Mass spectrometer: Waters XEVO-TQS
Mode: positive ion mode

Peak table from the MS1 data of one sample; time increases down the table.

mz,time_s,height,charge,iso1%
611.993,149,1.3e7,-,-
686.883,149,1.3e7,-,-
415.030,150,1.3e7,-,-
393.201,150,1.2e7,-,-
687.139,151,1.4e7,-,-
334.820,151,1.3e7,-,-
415.158,152,1.4e7,-,-
261.136,152,1.2e7,-,-
834.610,152,1.1e7,-,-
686.499,153,1.4e7,-,-
611.801,153,1.3e7,-,-
610.841,153,1.2e7,-,-
611.161,153,1.2e7,-,-
686.563,155,1.4e7,-,-
516.746,155,1.3e7,-,-
414.966,155,1.2e7,-,-
371.180,155,1.1e7,-,-
414.902,155,1.1e7,-,-
262.736,157,1.7e7,-,-
240.586,157,1.2e7,-,-
348.711,157,1.2e7,-,-
393.009,158,1.2e7,-,-
610.457,158,1.1e7,-,-
686.627,159,1.3e7,-,-
401.971,159,1.2e7,-,-
488.517,160,1.2e7,-,-
687.011,161,1.2e7,-,-
158.063,164,1.2e7,-,-
263.056,165,1.7e7,-,-
393.265,165,1.2e7,-,-
157.807,165,1.1e7,-,-
261.008,165,1.1e7,-,-
570.003,166,1.2e7,-,-
686.947,166,1.2e7,-,-
778.989,166,1.2e7,-,-
261.136,166,1.1e7,-,-
414.902,167,1.3e7,-,-
262.992,169,1.8e7,-,-
326.113,169,1.5e7,-,-
263.120,170,1.7e7,-,-
